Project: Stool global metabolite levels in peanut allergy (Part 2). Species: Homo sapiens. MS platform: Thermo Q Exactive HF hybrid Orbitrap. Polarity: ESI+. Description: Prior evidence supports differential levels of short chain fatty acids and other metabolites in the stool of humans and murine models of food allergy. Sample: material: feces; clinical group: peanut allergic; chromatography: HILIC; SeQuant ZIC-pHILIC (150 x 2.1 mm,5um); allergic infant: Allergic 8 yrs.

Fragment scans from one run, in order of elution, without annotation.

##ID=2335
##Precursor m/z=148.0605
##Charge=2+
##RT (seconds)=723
  Ion m/z Abundance
-------------------
  56.0504      0.08
  84.0451      1.00
  85.0289      0.03
  85.0655      0.06
 102.0555      0.33
 130.0501      0.35
 130.0865      0.02
 148.0606      0.13

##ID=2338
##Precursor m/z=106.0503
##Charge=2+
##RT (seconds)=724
  Ion m/z Abundance
-------------------
  60.0453      1.00
  70.0295      0.03
  88.0399      0.15
 106.0503      0.06

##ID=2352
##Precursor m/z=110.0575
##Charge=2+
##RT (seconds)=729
  Ion m/z Abundance
-------------------
  63.0490      1.00
  67.0678      0.02
  83.0609      0.02
  92.0470      0.15
 110.0579      0.07

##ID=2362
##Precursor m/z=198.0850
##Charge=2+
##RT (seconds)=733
  Ion m/z Abundance
-------------------
  64.4105      0.01
  67.0734      0.01
  72.7793      0.01
  72.8453      0.01
  75.9283      0.01
  75.9793      0.01
  77.9372      0.01
  79.2604      0.01
  79.2655      0.01
  79.3009      0.01
  79.3157      0.01
  79.3354      0.01
  79.3643      0.01
  79.6074      0.01
  82.8225      0.01
  86.6301      0.01
  86.7152      0.01
  86.8142      0.01
  90.7067      0.01
  95.0718      0.01
 107.8694      0.01
 137.0688      0.01
 138.0526      0.28
 153.0635      0.26
 155.0795      0.11
 180.0748      0.01
 181.0584      0.22
 198.0850      1.00

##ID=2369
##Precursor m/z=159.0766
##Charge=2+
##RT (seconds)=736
  Ion m/z Abundance
-------------------
  70.0660      1.00
  86.0608      0.03
 113.0714      0.65
 114.0554      0.13
 115.0870      0.08
 116.0709      0.04
 159.0765      0.32

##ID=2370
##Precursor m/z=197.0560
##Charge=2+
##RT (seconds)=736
  Ion m/z Abundance
-------------------
  78.0346      0.01
 105.0451      0.01
 123.0557      0.01
 125.0345      0.02
 133.0398      0.04
 151.0503      0.08
 169.0608      0.04
 179.0454      0.02
 197.0559      1.00

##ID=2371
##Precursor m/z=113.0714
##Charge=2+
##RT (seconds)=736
  Ion m/z Abundance
-------------------
  70.0659      1.00
  86.0607      0.06
 113.0713      0.22

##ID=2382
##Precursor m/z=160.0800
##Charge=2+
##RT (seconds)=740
  Ion m/z Abundance
-------------------
  55.0551      0.08
  58.9318      0.02
  60.0816      0.07
  70.0659      0.66
  71.0693      1.00
  72.0816      0.06
  78.7134      0.03
  79.0548      0.08
  83.0496      0.02
  86.0329      0.02
  96.0813      0.25
  97.0652      0.03
 101.0601      0.07
 104.0960      0.02
 113.0713      0.19
 114.0749      0.81
 115.0589      0.17
 116.0907      0.10
 117.0743      0.03
 124.0759      0.13
 142.0864      0.32
 143.0536      0.02
 160.0799      0.45

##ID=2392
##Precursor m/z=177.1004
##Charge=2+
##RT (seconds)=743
  Ion m/z Abundance
-------------------
  70.0659      0.29
  71.0692      0.44
 113.0713      0.06
 114.0750      0.21
 115.0589      0.03
 115.0866      0.02
 116.0906      0.08
 117.0746      0.04
 159.0765      0.06
 160.0802      1.00

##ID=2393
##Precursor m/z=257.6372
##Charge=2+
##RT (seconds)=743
  Ion m/z Abundance
-------------------
  72.0816      0.27
  87.0448      0.03
  97.0766      0.14
 114.1029      1.00
 120.0814      0.05
 154.0913      0.02
 227.1551      0.03
 300.3654      0.05
 315.1334      0.06
 357.1817      0.16
 401.1709      0.77

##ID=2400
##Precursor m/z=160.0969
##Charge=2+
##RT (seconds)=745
  Ion m/z Abundance
-------------------
  55.0553      0.04
  60.0816      0.05
  67.0552      0.01
  68.0503      0.01
  69.0703      0.02
  70.0659      0.30
  71.0692      0.42
  72.0817      0.05
  78.6435      0.01
  78.7904      0.01
  78.7960      0.01
  79.0549      0.09
  81.0705      0.04
  82.1157      0.01
  83.0502      0.01
  86.0610      0.01
  86.3555      0.01
  96.0812      0.23
 101.0601      0.07
 107.8691      0.01
 113.0711      0.08
 114.0749      0.32
 115.0587      0.07
 116.0906      0.02
 117.0740      0.01
 124.0760      0.15
 142.0863      0.25
 160.0969      1.00

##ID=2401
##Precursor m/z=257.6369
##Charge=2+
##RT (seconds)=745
  Ion m/z Abundance
-------------------
  55.0299      0.02
  72.0815      0.35
  86.3539      0.03
  87.0447      0.06
  97.0765      0.18
 114.1029      1.00
 120.0814      0.03
 227.1541      0.03
 300.3680      0.03
 313.1904      0.02
 315.1326      0.07
 357.1794      0.15
 401.1708      0.73
